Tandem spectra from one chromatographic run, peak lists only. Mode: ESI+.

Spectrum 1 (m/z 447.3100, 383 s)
Ion m/z	relative abundance
171.1041	27
241.0941	10
255.1082	10
289.0737	21
297.2457	12
307.2352	7
315.2518	10
333.1622	25
345.3426	8
373.2536	13
376.2590	36
387.2487	37
388.2177	33
389.2820	100
400.2609	8
402.2907	24
411.3104	7
415.2696	24
428.2346	10
429.3311	64
430.3429	18
431.1407	44

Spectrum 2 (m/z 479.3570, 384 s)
Ion m/z	relative abundance
215.1472	2
273.1873	2
292.2103	9
365.4059	2
391.2946	3
392.2862	55
393.1795	2
403.3694	5
405.1639	3
415.2822	2
419.3231	6
420.5065	3
421.3040	16
433.4728	3
434.4113	3
443.3776	2
444.3721	11
447.3804	7
460.4831	6
461.4778	30
462.3732	100
463.3065	3

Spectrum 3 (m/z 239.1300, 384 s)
Ion m/z	relative abundance
109.1010	2
113.0595	3
121.1010	3
123.0803	5
123.1166	2
127.0724	100
149.0594	3
163.0724	2
163.1476	2
179.1427	3
193.0856	12
193.1220	7
194.1899	5
203.1423	2
207.1011	9
220.1412	2
221.1167	12
221.1398	4
221.1575	4
221.1877	2
222.1848	6
239.1280	20

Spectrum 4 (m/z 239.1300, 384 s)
Ion m/z	relative abundance
113.0609	3
115.0133	3
123.0341	7
127.0243	21
133.0736	5
137.0402	3
155.0736	3
161.0757	3
163.0430	15
165.0852	4
179.0981	7
181.0619	8
183.0884	3
193.1497	10
195.1148	3
197.1042	3
203.0980	14
207.0883	5
211.0632	8
220.1519	27
221.1105	100
222.1329	27

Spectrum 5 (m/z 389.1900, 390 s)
Ion m/z	relative abundance
105.0349	100
106.0639	54
107.0792	12
119.0853	7
126.9846	19
128.0460	8
216.1640	9
235.1619	6
264.1043	9
265.0597	21
266.1860	8
267.0974	7
271.1295	13
281.1006	9
282.0686	29
283.0753	32
329.2219	12
333.1833	82
357.2434	9
370.2491	14
371.2258	42
372.2193	7

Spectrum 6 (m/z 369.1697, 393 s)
Ion m/z	relative abundance
105.0742	100
119.0512	5
123.1323	3
183.0827	4
185.1238	5
197.1086	7
203.0884	3
233.1584	8
237.1490	7
249.1259	19
263.1094	6
281.2683	3
293.1858	4
295.1849	5
309.2200	24
311.2614	7
327.0577	3
333.3221	4
337.2567	9
350.2630	4
351.2753	24
352.2877	3

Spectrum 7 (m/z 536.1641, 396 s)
Ion m/z	relative abundance
147.0651	3
149.0444	53
163.0720	2
167.0549	15
195.0983	6
221.0835	10
223.0628	10
225.0422	4
233.1506	3
239.0942	7
277.1759	5
281.0502	63
299.0607	100
309.2024	12
310.2053	3
326.9645	5
341.0168	9
344.9753	24
355.0694	2
359.0274	16
415.0350	39
503.1031	1

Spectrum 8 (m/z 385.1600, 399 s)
Ion m/z	relative abundance
95.0630	3
113.0611	3
119.0326	8
128.9993	1
191.1268	2
197.1393	1
231.1212	5
241.2529	1
249.1682	100
253.2739	1
255.1811	3
265.1366	9
297.2626	2
311.2736	1
315.2288	2
325.2977	3
326.2748	2
349.3820	2
353.2708	4
366.3483	3
367.2176	58
368.2119	15

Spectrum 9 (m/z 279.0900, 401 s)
Ion m/z	relative abundance
109.1259	4
121.1540	4
123.0637	6
149.0123	6
151.0052	4
164.1226	3
165.1349	4
177.1843	4
181.1775	4
193.0853	6
195.0548	4
203.1333	5
205.0565	16
219.1521	8
221.1375	18
223.0380	3
233.1732	11
237.0807	5
243.1313	17
247.0992	9
260.1521	10
261.1380	100

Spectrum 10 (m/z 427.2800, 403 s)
Ion m/z	relative abundance
102.0897	5
123.0428	6
140.0556	11
185.0417	6
255.1259	5
258.1446	48
269.1908	21
279.2202	8
287.2155	4
295.1322	12
297.2337	3
315.2478	10
339.2846	4
353.2119	11
367.2273	19
369.2139	6
380.2843	100
381.2442	4
382.3074	4
395.2362	9
409.2960	18
410.2833	23

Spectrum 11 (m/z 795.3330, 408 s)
Ion m/z	relative abundance
409.2907	47
475.3591	11
489.3467	11
495.2630	15
563.4762	12
593.3673	13
595.1935	16
651.5278	11
659.2577	16
668.4628	11
691.6283	16
721.4404	13
731.4733	20
735.5077	36
737.4386	12
749.8024	12
760.5277	12
763.4716	66
765.5585	12
777.5942	100
778.6066	39
783.6815	28

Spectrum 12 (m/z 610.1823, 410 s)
Ion m/z	relative abundance
91.0575	1
147.0652	3
149.0446	47
167.0550	13
221.0839	54
225.0428	7
239.0944	35
266.9983	13
268.9778	4
281.0504	30
285.0090	96
299.0610	48
326.9644	4
339.0394	3
341.0192	2
344.9756	17
355.0692	100
359.0282	3
373.0782	1
400.9838	26
415.0354	9
418.9944	18

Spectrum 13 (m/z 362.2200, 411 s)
Ion m/z	relative abundance
278.0635	82
279.0469	100
279.1697	25
288.0471	17
288.1697	16
292.2014	85
344.2327	74

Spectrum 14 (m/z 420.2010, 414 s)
Ion m/z	relative abundance
123.0694	12
163.1050	8
220.0994	85
284.2112	6
290.9380	7
292.2040	58
302.2577	9
318.3113	9
336.1812	11
360.2748	9
361.2846	6
362.2798	8
369.2438	8
374.2655	29
375.2538	10
384.3285	7
385.2614	10
388.3301	13
389.2858	7
401.3419	13
402.3293	57
403.2309	100

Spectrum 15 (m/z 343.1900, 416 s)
Ion m/z	relative abundance
98.9841	14
101.0959	3
109.1010	2
124.9995	5
140.1431	1
143.0100	13
149.0594	2
187.0360	1
195.1375	2
199.0726	3
221.0809	1
240.2315	100
243.0985	3

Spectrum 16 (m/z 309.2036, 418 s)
Ion m/z	relative abundance
123.1167	8
149.1590	3
195.2481	5
207.1845	4
209.1460	4
211.1177	3
233.2044	6
235.2256	5
237.2198	4
239.1165	11
245.1743	6
249.1705	9
251.2563	13
253.1971	6
263.2422	9
267.3096	5
273.1643	10
277.2003	82
281.1582	5
290.3146	6
291.2454	100
292.1631	7

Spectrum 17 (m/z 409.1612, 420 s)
Ion m/z	relative abundance
235.1743	5
237.1484	6
277.1386	8
292.1839	33
293.1989	14
306.1917	10
307.1406	7
308.1968	77
309.2030	32
332.1956	8
333.3342	9
335.2460	10
349.2860	21
350.2160	6
351.2171	18
363.1942	21
364.2256	15
373.3082	7
377.2886	18
390.2687	39
391.2687	100
392.2673	29

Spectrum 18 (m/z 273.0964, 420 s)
Ion m/z	relative abundance
90.0874	6
91.0997	2
115.0609	2
149.0682	1
151.0320	2
171.0737	1
172.1516	2
201.0820	3
203.0981	11
213.0270	100
214.0580	3
215.1425	9
217.1212	8
227.1728	5
229.2145	3
231.1267	7
237.2490	1
241.1510	2
245.1675	8
254.1964	1
255.1721	26
256.1080	4

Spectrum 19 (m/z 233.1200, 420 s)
Ion m/z	relative abundance
95.0491	1
111.0439	2
135.0802	2
147.0800	1
149.0594	10
149.0959	1
159.0802	6
161.0957	1
163.1119	1
173.0960	3
175.1114	2
177.0908	2
187.0748	3
187.1114	15
189.1272	1
191.1065	2
191.1431	1
205.0856	2
205.1219	9
215.1062	53
215.1443	3
233.1169	100

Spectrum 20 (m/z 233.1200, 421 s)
Ion m/z	relative abundance
110.0512	4
111.0754	5
119.0099	4
123.1575	2
135.0481	4
137.1415	2
147.1737	2
149.0672	10
159.1701	2
163.1817	5
173.1279	6
175.0879	7
176.1642	2
177.0969	6
187.0955	23
189.1186	12
191.1226	10
201.1219	2
203.2155	2
204.1546	2
205.1165	30
215.1530	100

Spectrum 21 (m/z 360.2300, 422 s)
Ion m/z	relative abundance
123.0345	2
155.1642	2
193.0791	3
259.1754	4
276.1956	5
277.1028	48
278.0245	3
286.1273	10
297.1752	5
300.0992	3
302.2739	3
303.1700	4
313.2602	3
314.2229	3
315.2611	5
324.2180	5
325.1470	9
328.2778	6
332.1929	3
341.2848	5
342.2204	100
343.1785	40

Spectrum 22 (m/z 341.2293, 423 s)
Ion m/z	relative abundance
123.0517	4
137.1567	2
139.1181	2
169.1098	3
197.1609	2
235.1900	3
239.1243	9
240.1053	8
241.1499	4
253.2892	7
257.1229	3
265.2298	4
267.2233	2
268.2297	2
277.2194	10
281.1750	7
295.2808	7
305.2503	16
309.1818	100
309.8309	4
323.2430	40
324.1802	3

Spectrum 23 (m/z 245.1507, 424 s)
Ion m/z	relative abundance
119.1382	6
123.1374	11
137.1263	3
147.1484	4
149.0797	22
157.0435	4
159.0963	6
161.1509	6
171.1594	5
173.1028	19
174.9768	19
185.0983	18
187.1253	42
189.0944	24
199.1284	18
201.1981	30
203.1126	56
209.2108	7
213.1469	11
217.1508	48
227.1660	100
228.1730	53

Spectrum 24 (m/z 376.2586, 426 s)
Ion m/z	relative abundance
209.1352	9
210.1025	2
292.2047	8
293.2448	100
302.2360	42
357.2607	3
358.3001	73
359.3003	8

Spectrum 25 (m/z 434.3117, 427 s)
Ion m/z	relative abundance
115.0938	4
143.1037	4
283.1600	3
292.1916	43
304.3063	3
332.3427	5
350.2160	10
371.2512	10
374.3976	4
376.3063	100
387.2999	3
388.2375	23
389.2249	91
390.1587	4
392.2773	80
398.3308	4
399.2532	4
402.2590	6
406.3826	5
415.2863	3
416.2894	35
417.2220	22

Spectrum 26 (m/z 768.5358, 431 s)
Ion m/z	relative abundance
340.3500	19
393.4406	59
425.3883	22
510.3792	26
566.5012	33
585.5620	21
664.5752	21
679.4075	19
687.6617	20
691.2037	22
702.4415	23
707.5820	23
708.4517	32
710.2975	42
715.5114	19
722.5352	31
723.7064	24
736.5581	35
737.5026	26
744.6785	33
750.4884	87
751.5070	100

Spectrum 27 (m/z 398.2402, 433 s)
Ion m/z	relative abundance
255.1310	4
283.0928	16
284.0997	3
297.1638	3
326.2714	4
327.1133	10
328.2162	2
335.2348	3
337.2731	3
338.1013	5
340.2231	4
351.1508	4
352.2357	5
353.2981	3
362.2864	3
363.2656	4
365.3099	3
366.2050	7
369.9548	2
379.2302	7
380.2231	100
381.2167	32

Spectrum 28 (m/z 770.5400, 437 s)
Ion m/z	relative abundance
171.1949	28
280.2652	13
281.3058	13
321.1486	13
374.1265	14
395.3564	100
523.3772	15
541.4465	15
638.4586	18
646.6332	19
669.5762	16
687.0183	19
694.5461	16
707.4307	18
710.4307	27
730.0894	14
734.3705	17
735.5824	56
738.6168	20
751.9456	27
752.7570	79
753.6344	58

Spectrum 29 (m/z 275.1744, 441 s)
Ion m/z	relative abundance
109.1336	2
125.1320	1
149.1551	9
153.1909	4
177.2251	3
179.1445	2
187.1734	3
189.1632	2
199.1850	1
215.2432	9
217.1905	9
218.1597	8
219.1220	100
219.8909	4
229.2518	8
231.2377	3
233.1925	7
239.2521	2
243.2016	12
247.2705	13
257.1958	47
258.1872	3

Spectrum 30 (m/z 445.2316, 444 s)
Ion m/z	relative abundance
252.2895	3
255.1935	4
311.2281	9
313.2606	8
329.2634	4
339.2623	3
341.0563	6
343.3192	8
357.2034	5
369.2647	10
371.2780	3
377.2913	4
385.2389	3
387.2395	7
401.3878	5
410.2587	6
413.2302	9
417.2578	3
427.1757	6
428.1927	7
429.1436	100
429.8624	7

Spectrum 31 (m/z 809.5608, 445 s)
Ion m/z	relative abundance
362.2025	8
376.3504	15
382.2878	5
411.3363	10
416.2783	33
432.3484	10
434.3145	100
525.5070	12
542.3227	6
595.2095	7
624.8705	20
639.5624	9
679.4274	7
689.2979	8
728.5674	7
746.5148	5
749.6100	16
751.6998	6
769.5461	8
777.5244	26
791.4237	8
792.6592	12

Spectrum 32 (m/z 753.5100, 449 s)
Ion m/z	relative abundance
124.1060	2
162.9852	3
170.9982	3
237.8760	3
291.1834	3
322.9873	3
334.0451	3
345.2214	3
376.2587	60
377.2620	100
378.2646	61
425.0526	2
454.2036	3
454.2494	3
592.1219	3
633.5601	3
683.1245	3

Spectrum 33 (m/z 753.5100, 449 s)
Ion m/z	relative abundance
376.3137	54
377.3251	100
378.3057	59
379.1977	1

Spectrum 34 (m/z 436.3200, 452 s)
Ion m/z	relative abundance
102.0910	4
105.0514	3
106.9307	3
115.9591	3
117.1485	3
142.9578	3
168.8307	3
191.1231	4
260.1364	4
278.9258	3
293.1659	3
302.1722	6
376.2608	10
377.2613	100
378.2613	5

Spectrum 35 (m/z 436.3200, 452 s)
Ion m/z	relative abundance
376.2815	26
377.2878	100
378.2419	12
418.1483	4
419.2714	4

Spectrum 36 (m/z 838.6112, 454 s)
Ion m/z	relative abundance
227.1621	3
271.8370	3
277.1565	3
283.0489	4
629.5098	3
631.7332	3
653.5721	100
654.2708	3
666.6873	2
674.3937	2
710.4600	2
745.1473	2
751.3209	4
757.0194	2
757.7290	4
776.5018	2
778.5238	3
806.5637	4
807.4128	3
820.6427	5
821.6707	10
838.6190	4

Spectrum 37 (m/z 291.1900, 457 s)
Ion m/z	relative abundance
123.0476	5
137.0317	5
149.0608	14
163.1682	12
169.1538	11
179.0616	6
189.1341	7
207.1267	7
209.1327	58
217.1722	8
218.0656	7
221.0992	8
231.1616	17
233.1422	13
235.0899	11
245.1024	22
247.2145	6
249.1426	9
255.1570	12
263.1448	12
273.1615	100
274.1388	36

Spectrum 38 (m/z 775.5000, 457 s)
Ion m/z	relative abundance
133.0857	2
171.1375	20
172.1408	7
398.2405	59
399.2436	100
400.2463	57

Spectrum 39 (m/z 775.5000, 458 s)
Ion m/z	relative abundance
398.3146	55
399.2995	100
400.2729	59
400.9425	3
757.6880	2
758.5417	12

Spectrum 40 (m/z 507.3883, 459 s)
Ion m/z	relative abundance
130.1538	3
132.1079	100
279.2468	1
283.1805	1
301.1826	2
333.2455	1
349.2342	1
376.3521	46
377.3506	5
393.3297	2
395.3557	17
420.3036	3
433.3668	2
447.3322	6
449.3396	4
456.4297	2
471.3538	1
472.3572	2
475.2716	4
489.3253	17
490.3088	7
498.5103	1

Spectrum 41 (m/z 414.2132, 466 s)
Ion m/z	relative abundance
237.0264	2
255.2384	3
269.1856	3
281.3129	4
295.1695	3
297.2833	2
311.3000	2
339.3468	2
340.2316	3
351.3905	5
353.2888	4
355.3119	2
356.2996	3
368.3991	2
378.3023	4
379.3012	8
381.3085	2
382.3035	7
395.3961	4
396.3265	22
397.2298	38
414.2159	100

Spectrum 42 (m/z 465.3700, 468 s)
Ion m/z	relative abundance
260.1311	5
307.2030	3
335.0707	9
352.2517	8
353.3282	3
363.2401	4
365.2072	7
376.2918	50
377.3030	73
378.3036	100
391.2913	6
402.3452	3
405.2651	11
406.2208	5
407.3649	7
408.4080	3
419.3213	4
420.4490	5
421.4149	5
433.2527	3
446.6539	4
447.2995	36

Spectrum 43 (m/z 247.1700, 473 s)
Ion m/z	relative abundance
107.1362	2
109.0611	2
123.0404	1
125.0589	4
135.0352	4
149.0190	8
151.1878	1
163.0711	3
173.0593	3
175.1727	2
177.0602	3
187.0836	5
189.1003	14
191.0836	5
201.0986	15
203.1061	10
205.0982	4
215.1440	2
217.1321	2
219.1378	7
229.1461	100
230.1192	1

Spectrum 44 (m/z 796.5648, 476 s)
Ion m/z	relative abundance
333.3165	26
374.4599	21
421.4543	43
436.4044	25
550.7291	24
602.8225	22
606.1600	62
608.4296	23
611.8015	30
624.4996	24
657.5122	27
726.3811	49
736.4628	36
738.8734	26
747.1592	22
753.4691	26
758.5558	62
761.6213	57
764.2986	25
776.7847	26
778.4808	100
779.4988	52

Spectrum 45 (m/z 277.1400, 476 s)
Ion m/z	relative abundance
123.1170	5
148.9809	100
163.1891	4
177.0217	13
189.1988	5
201.1344	4
203.0360	87
205.0221	37
217.1804	10
219.1241	13
220.0620	6
221.0732	16
223.1437	6
231.1323	9
233.2322	4
235.1764	7
241.1472	6
245.0966	7
247.1336	19
249.2056	13
259.1555	95
260.1652	5

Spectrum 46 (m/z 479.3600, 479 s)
Ion m/z	relative abundance
102.1200	100
103.1203	60
307.2588	6
359.1919	7
361.0403	5
367.3277	9
376.3326	57
377.3159	23
378.2823	15
391.2618	7
419.3530	20
420.3573	6
421.3832	15
422.7271	6
423.4342	6
433.3510	9
443.3855	11
444.3871	6
447.3599	10
449.3098	13
461.3924	62
462.3373	23

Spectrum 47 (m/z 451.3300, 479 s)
Ion m/z	relative abundance
247.1162	1
247.1660	6
249.2203	1
251.2397	1
277.1758	3
291.1935	4
335.1823	1
376.2584	100
377.2623	7
378.2641	23
381.2601	5
391.2444	2
399.3258	1

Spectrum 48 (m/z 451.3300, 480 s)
Ion m/z	relative abundance
277.1170	3
319.3308	4
337.3173	4
351.2187	4
363.2776	3
376.3106	100
377.2760	30
378.3058	63
379.2743	2
381.3944	9
389.2755	4
391.2971	13
393.3552	11
405.3838	5
406.3303	4
407.4633	3
415.3150	6
416.4539	3
419.2373	13
433.3393	44
434.2895	24
435.0535	3

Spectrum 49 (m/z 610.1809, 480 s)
Ion m/z	relative abundance
147.0652	1
149.0445	16
167.0551	5
221.0838	25
225.0423	3
239.0943	15
266.9982	4
281.0504	12
285.0088	27
299.0609	21
326.9631	1
344.9753	5
355.0691	100
359.0277	1
373.0793	2
400.9835	10
415.0353	10
418.9943	7
489.0547	2

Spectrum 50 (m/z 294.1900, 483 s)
Ion m/z	relative abundance
192.1122	4
209.0920	73
210.1038	100
211.1077	20
211.9713	2
219.1338	8
220.1695	4
275.2510	35
276.2701	26

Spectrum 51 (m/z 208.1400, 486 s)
Ion m/z	relative abundance
85.1201	4
111.0810	3
113.1205	3
121.1326	8
123.0329	9
125.0624	4
126.1491	9
133.0730	5
134.0614	2
136.1044	4
150.1372	14
151.1482	9
152.0625	10
162.2076	12
163.1562	3
166.1623	8
180.1498	100
180.8918	2
190.2217	41
191.1769	8
193.2155	3

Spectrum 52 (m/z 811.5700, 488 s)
Ion m/z	relative abundance
208.0688	16
243.2163	9
398.3282	24
434.1994	14
435.3450	36
436.3071	76
604.6371	33
625.8387	12
626.7314	100
644.9701	8
666.6740	10
690.7963	9
713.8262	15
719.8005	8
724.6301	11
752.9707	10
773.4298	8
775.5404	22
779.5261	15
780.5319	10
793.4553	46
794.5366	16

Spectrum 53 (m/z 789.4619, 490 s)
Ion m/z	relative abundance
171.1330	1
177.0757	2
270.2765	2
353.3669	1
401.2985	1
414.2484	100
415.2139	3
485.4617	1
603.5991	5
604.6131	40
605.2156	2
622.4759	1
649.5327	1
668.5577	1
728.5372	2
751.5043	1
754.6051	2
757.6401	2
761.7892	1
771.0892	1
772.5089	79
773.4575	3

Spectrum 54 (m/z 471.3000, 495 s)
Ion m/z	relative abundance
102.0869	98
123.0955	20
128.1045	4
184.1625	54
265.1599	9
283.2175	4
288.1855	5
295.2462	4
302.2077	27
311.2677	4
339.2640	4
385.2818	8
397.3789	6
410.4092	5
411.2499	14
413.3948	8
424.3781	100
425.3965	6
439.3213	9
452.3535	4
453.3171	40
454.4100	16

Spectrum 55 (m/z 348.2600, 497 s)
Ion m/z	relative abundance
136.0613	2
169.1192	1
222.1228	2
223.1081	2
264.1332	14
292.2014	6
306.1804	100
330.2065	1
330.2356	1
331.2605	1
348.2632	62

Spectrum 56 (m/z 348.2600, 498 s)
Ion m/z	relative abundance
113.0937	1
127.0786	1
213.0187	2
264.0983	15
265.1679	2
272.1155	1
278.2446	1
288.1440	2
290.0424	3
290.9859	1
292.1928	22
302.1167	1
303.1422	1
306.1660	100
307.1811	2
312.2693	1
313.2302	4
316.2104	3
320.3150	1
329.2901	2
330.2783	19
331.2411	11

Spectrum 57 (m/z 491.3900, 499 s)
Ion m/z	relative abundance
116.1434	48
171.1990	7
313.1868	6
375.2714	5
376.3193	100
379.3619	10
403.3568	7
404.3745	7
414.6549	5
415.3526	9
417.2453	5
431.3482	22
433.3788	39
435.2141	5
445.3454	6
455.3499	15
456.3939	9
459.3974	19
473.3373	62
474.2574	19
479.9994	8
482.9705	23

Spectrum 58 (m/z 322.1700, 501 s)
Ion m/z	relative abundance
138.1727	5
171.1038	7
220.2013	5
238.2420	19
239.2318	6
248.1717	11
250.2158	27
251.1434	5
263.2789	7
264.3254	9
265.2984	5
266.1831	30
277.3313	8
279.2261	5
280.3385	6
286.3338	4
290.3281	60
291.3588	6
294.2831	5
303.2878	49
304.2634	100
305.2477	23

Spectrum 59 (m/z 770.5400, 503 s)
Ion m/z	relative abundance
391.8064	13
393.3272	16
394.4329	27
395.3232	38
526.4182	14
529.2726	12
592.4559	12
600.7347	26
627.3820	13
629.9702	12
685.5953	13
689.3507	14
693.5978	11
710.4520	24
717.6464	19
735.4193	58
738.4935	30
740.6835	13
752.6003	100
753.5532	58
754.5902	15
761.7537	14

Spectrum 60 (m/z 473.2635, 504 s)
Ion m/z	relative abundance
102.0911	100
103.0944	27
105.0696	3
123.1164	20
124.1197	12
128.1066	5
129.1098	2
140.1430	1
184.1688	5
185.1721	3
221.1500	2
225.1458	1
233.1505	2
283.1865	1
302.1963	1
303.1991	3
334.2691	1
370.2126	1
372.2232	2
425.3070	4
426.3101	1

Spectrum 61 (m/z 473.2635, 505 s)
Ion m/z	relative abundance
102.0752	86
123.1276	17
184.1948	22
185.1593	24
253.1763	13
265.1096	14
283.1117	18
302.2364	17
303.2343	20
357.2837	14
370.2515	13
371.2251	20
372.3782	19
399.2379	15
413.3240	19
425.4185	100
426.3274	37
437.3888	12
441.2491	27
454.3870	17
455.3299	73
456.3303	22

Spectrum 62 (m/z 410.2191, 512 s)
Ion m/z	relative abundance
156.1638	17
254.1738	16
255.2152	9
280.2141	11
297.1990	19
298.2722	9
308.2859	14
309.2002	41
310.1648	9
326.2148	14
327.2896	33
336.2083	29
349.2601	10
351.2269	9
364.3476	8
374.3103	11
376.3056	14
377.2493	12
378.2895	10
391.3239	52
392.2826	100
393.2752	32

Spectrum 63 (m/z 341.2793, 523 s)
Ion m/z	relative abundance
74.0738	2
132.0473	21
210.2090	15
225.2209	1
257.1328	1
267.2543	1
268.2437	1
269.2657	22
281.2114	2
283.2744	13
291.2655	20
295.2246	1
309.3294	100
323.2483	8

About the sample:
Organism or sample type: Homo sapiens
Instrument: LTQ Orbitrap Velos
Sample: time: 48 h; material: primary lung fibroblasts; treatment: mock infection (control); method: lipidomics LC-MS/MS, HSST3 column, positive mode
Dataset: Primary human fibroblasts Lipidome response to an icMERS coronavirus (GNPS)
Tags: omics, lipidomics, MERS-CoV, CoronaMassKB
